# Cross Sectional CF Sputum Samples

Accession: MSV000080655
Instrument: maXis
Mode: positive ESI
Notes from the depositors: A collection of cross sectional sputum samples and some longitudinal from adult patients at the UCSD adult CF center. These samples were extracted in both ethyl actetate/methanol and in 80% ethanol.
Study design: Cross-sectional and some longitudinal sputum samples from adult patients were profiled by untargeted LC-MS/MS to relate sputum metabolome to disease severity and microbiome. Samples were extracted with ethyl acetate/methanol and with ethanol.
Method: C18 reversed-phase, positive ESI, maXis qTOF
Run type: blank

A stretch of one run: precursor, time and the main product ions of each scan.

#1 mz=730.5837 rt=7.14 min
(184.070 100%)
(124.991 14%)
(184.187 14%)
(644.851 13%)
(643.105 13%)
(669.490 13%)
(417.815 12%)
(140.064 12%)
(458.790 12%)
(338.274 12%)
(339.280 11%)
(292.334 11%)
(396.208 11%)
(543.539 11%)

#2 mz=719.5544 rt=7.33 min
(184.072 100%)
(364.269 15%)
(306.770 15%)
(525.012 13%)
(310.209 13%)
(411.996 13%)
(204.093 13%)
(496.344 13%)
(383.281 12%)
(480.859 12%)
(716.563 12%)
(186.072 12%)
(254.822 12%)
(364.076 12%)

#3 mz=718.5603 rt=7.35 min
(184.071 100%)
(398.121 14%)
(168.041 14%)
(228.178 14%)
(185.076 13%)
(439.100 13%)
(695.875 12%)
(437.190 12%)
(258.811 12%)
(547.104 12%)
(458.944 11%)
(502.488 11%)
(80.948 11%)
(410.162 10%)

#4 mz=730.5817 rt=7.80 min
(184.074 100%)
(586.533 14%)
(122.106 14%)
(668.466 14%)
(110.105 13%)
(614.456 13%)
(519.297 13%)
(575.859 13%)
(254.816 13%)
(175.107 12%)
(176.055 12%)
(313.995 12%)
(337.270 12%)
(175.154 12%)

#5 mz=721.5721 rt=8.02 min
(184.073 100%)
(361.261 23%)
(146.983 20%)
(666.480 16%)
(542.505 16%)
(502.921 14%)
(121.097 14%)
(719.582 14%)
(185.072 13%)
(260.952 13%)
(474.455 13%)
(269.221 12%)
(373.052 12%)
(300.873 11%)

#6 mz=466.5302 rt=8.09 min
(466.534 100%)
(176.061 25%)
(135.008 19%)
(335.178 15%)
(255.225 15%)
(108.003 13%)
(214.000 12%)
(107.048 12%)
(226.045 12%)
(151.989 11%)
(214.256 11%)
(175.031 11%)
(225.039 9%)
(242.284 9%)

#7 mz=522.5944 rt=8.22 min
(522.593 100%)
(177.120 20%)
(270.312 20%)
(268.299 17%)
(176.203 15%)
(335.185 15%)
(243.167 15%)
(258.111 15%)
(401.249 15%)
(215.101 14%)
(298.107 11%)
(173.145 11%)
(465.213 11%)
(176.067 11%)

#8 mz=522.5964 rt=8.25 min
(522.593 100%)
(270.335 13%)
(140.149 12%)
(270.308 10%)
(135.006 10%)
(236.169 9%)
(451.255 9%)
(170.028 9%)
(99.120 8%)
(439.863 8%)
(327.165 8%)
(351.383 8%)
(234.948 7%)
(176.064 7%)

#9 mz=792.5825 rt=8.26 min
(184.073 100%)
(605.554 33%)
(666.480 21%)
(185.075 19%)
(792.583 18%)
(603.539 16%)
(124.998 16%)
(445.132 14%)
(395.868 14%)
(129.053 13%)
(462.298 13%)
(734.496 13%)
(186.080 12%)
(663.143 12%)

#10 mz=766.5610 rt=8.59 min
(184.072 100%)
(707.502 11%)
(561.477 10%)
(583.472 10%)
(79.058 8%)
(508.899 8%)
(725.548 7%)
(284.901 7%)
(697.517 7%)
(119.084 7%)
(270.972 7%)
(706.508 7%)
(436.837 7%)
(664.468 7%)

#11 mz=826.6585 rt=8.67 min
(184.073 100%)
(826.664 17%)
(135.003 13%)
(723.548 11%)
(184.105 10%)
(176.991 9%)
(644.447 9%)
(305.977 9%)
(104.109 8%)
(185.078 8%)
(209.077 8%)
(384.956 8%)
(86.093 8%)
(316.912 8%)

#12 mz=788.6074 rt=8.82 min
(184.073 100%)
(185.075 11%)
(605.547 10%)
(603.529 7%)
(606.549 4%)
(146.978 4%)
(185.106 4%)
(186.074 4%)
(730.503 4%)
(97.103 3%)
(727.561 3%)
(540.468 3%)
(104.106 3%)
(786.599 3%)

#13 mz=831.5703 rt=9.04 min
(184.073 100%)
(771.498 15%)
(647.492 13%)
(828.706 11%)
(764.561 8%)
(94.073 8%)
(446.950 8%)
(270.973 8%)
(488.888 8%)
(772.502 8%)
(339.278 8%)
(364.030 8%)
(531.212 8%)
(723.505 8%)

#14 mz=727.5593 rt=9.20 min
(184.072 100%)
(337.269 68%)
(339.286 36%)
(338.273 29%)
(185.078 23%)
(725.549 23%)
(545.459 22%)
(390.278 22%)
(669.436 22%)
(668.489 19%)
(541.481 18%)
(305.278 17%)
(667.486 16%)
(670.433 16%)

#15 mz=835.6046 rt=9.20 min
(184.072 100%)
(185.073 12%)
(385.272 10%)
(831.556 9%)
(650.512 8%)
(631.542 7%)
(621.491 7%)
(772.518 7%)
(832.579 6%)
(117.086 6%)
(175.147 6%)
(86.098 6%)
(162.085 6%)
(723.053 6%)

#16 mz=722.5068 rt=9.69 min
(184.072 100%)
(361.270 30%)
(337.270 15%)
(664.457 14%)
(666.470 12%)
(542.492 12%)
(586.533 12%)
(359.258 12%)
(185.079 11%)
(199.131 11%)
(120.078 10%)
(279.271 10%)
(129.078 10%)
(364.254 10%)

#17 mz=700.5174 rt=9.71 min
(184.072 100%)
(337.268 24%)
(279.268 20%)
(339.286 20%)
(146.983 18%)
(185.078 11%)
(306.289 9%)
(107.083 9%)
(69.041 9%)
(182.986 9%)
(562.943 9%)
(698.941 9%)
(86.100 8%)
(125.000 8%)

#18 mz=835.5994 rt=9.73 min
(184.074 100%)
(185.075 30%)
(835.589 13%)
(773.506 12%)
(831.557 10%)
(170.041 9%)
(780.544 9%)
(393.250 9%)
(466.942 9%)
(570.268 9%)
(86.097 8%)
(299.808 8%)
(526.311 8%)
(186.075 8%)

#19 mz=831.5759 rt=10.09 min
(184.072 100%)
(771.480 28%)
(305.971 22%)
(647.495 19%)
(829.434 19%)
(829.604 18%)
(185.076 17%)
(165.113 16%)
(317.890 16%)
(649.514 16%)
(754.552 15%)
(650.511 14%)
(227.200 13%)
(306.978 12%)

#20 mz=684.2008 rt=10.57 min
(359.028 100%)
(429.088 58%)
(299.060 49%)
(430.086 46%)
(225.042 44%)
(355.068 44%)
(239.093 41%)
(356.069 29%)
(431.085 28%)
(285.009 23%)
(167.056 22%)
(221.083 22%)
(360.033 20%)
(149.046 20%)

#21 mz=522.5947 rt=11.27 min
(522.594 100%)
(381.323 4%)
(520.583 4%)
(90.976 4%)
(268.294 4%)
(124.086 3%)
(216.918 3%)
(218.921 3%)
(135.000 2%)
(345.139 2%)
(180.114 2%)
(312.317 2%)
(270.887 2%)
(195.968 2%)

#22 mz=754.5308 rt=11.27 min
(184.074 100%)
(226.948 20%)
(146.979 19%)
(345.191 10%)
(695.464 10%)
(549.483 9%)
(90.977 9%)
(296.903 8%)
(73.084 8%)
(390.309 8%)
(709.497 7%)
(119.089 7%)
(452.764 7%)
(175.134 7%)

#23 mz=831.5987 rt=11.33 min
(831.593 100%)
(226.953 53%)
(184.073 40%)
(90.976 37%)
(216.918 30%)
(191.013 28%)
(307.083 24%)
(216.947 21%)
(623.506 19%)
(191.071 17%)
(351.037 17%)
(381.117 17%)
(233.018 17%)
(719.483 17%)

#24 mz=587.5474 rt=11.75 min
(587.548 100%)
(216.923 20%)
(255.976 16%)
(115.086 15%)
(176.070 15%)
(175.034 15%)
(519.272 14%)
(213.983 12%)
(226.949 12%)
(190.026 12%)
(206.892 12%)
(240.022 11%)
(356.252 11%)
(260.940 11%)

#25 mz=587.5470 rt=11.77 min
(587.547 100%)
(138.903 16%)
(216.923 12%)
(158.959 11%)
(385.167 11%)
(264.859 10%)
(128.143 10%)
(80.946 10%)
(252.132 10%)
(228.079 10%)
(355.153 9%)
(459.413 9%)
(585.596 9%)
(283.259 9%)

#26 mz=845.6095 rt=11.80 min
(845.608 100%)
(297.097 51%)
(843.668 20%)
(842.652 17%)
(235.092 16%)
(226.952 16%)
(788.554 14%)
(369.899 14%)
(226.024 13%)
(292.165 13%)
(207.096 13%)
(280.091 13%)
(645.508 12%)
(189.149 12%)

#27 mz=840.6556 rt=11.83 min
(297.095 100%)
(279.084 41%)
(409.227 24%)
(233.023 20%)
(251.098 17%)
(280.091 17%)
(298.097 15%)
(216.925 15%)
(246.174 13%)
(781.556 13%)
(235.098 12%)
(247.880 12%)
(190.091 11%)
(264.856 11%)

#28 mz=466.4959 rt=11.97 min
(466.496 100%)
(242.252 20%)
(80.949 14%)
(105.005 11%)
(176.079 11%)
(184.889 11%)
(284.059 11%)
(280.113 11%)
(381.058 10%)
(158.957 10%)
(202.014 10%)
(90.991 9%)
(95.080 9%)
(255.283 9%)

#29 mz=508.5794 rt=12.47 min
(508.580 100%)
(254.254 19%)
(176.067 15%)
(157.128 15%)
(497.848 13%)
(107.968 12%)
(184.882 12%)
(216.929 12%)
(242.854 11%)
(453.772 11%)
(186.909 10%)
(228.248 10%)
(190.019 10%)
(245.121 10%)

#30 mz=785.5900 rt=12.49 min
(184.073 100%)
(146.981 30%)
(226.951 21%)
(255.235 21%)
(729.492 21%)
(185.079 18%)
(218.922 18%)
(667.526 18%)
(282.244 16%)
(785.582 15%)
(283.186 14%)
(141.163 14%)
(98.914 14%)
(783.608 13%)

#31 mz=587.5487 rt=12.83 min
(587.551 100%)
(226.947 22%)
(216.918 15%)
(162.052 15%)
(158.966 15%)
(270.970 15%)
(248.873 14%)
(450.154 14%)
(167.089 14%)
(246.146 14%)
(341.016 14%)
(97.936 13%)
(551.097 13%)
(208.892 13%)

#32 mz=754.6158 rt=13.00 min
(253.070 100%)
(184.073 55%)
(271.078 39%)
(181.049 33%)
(254.073 20%)
(163.075 16%)
(209.081 16%)
(216.919 13%)
(495.332 12%)
(210.080 9%)
(384.213 8%)
(225.072 8%)
(107.969 7%)
(695.465 7%)

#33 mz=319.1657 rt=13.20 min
(319.165 100%)
(213.111 35%)
(278.138 16%)
(214.115 13%)
(261.106 12%)
(237.113 11%)
(238.110 11%)
(303.132 10%)
(301.124 9%)
(236.103 9%)
(265.140 9%)
(244.240 9%)
(258.130 8%)
(184.893 7%)
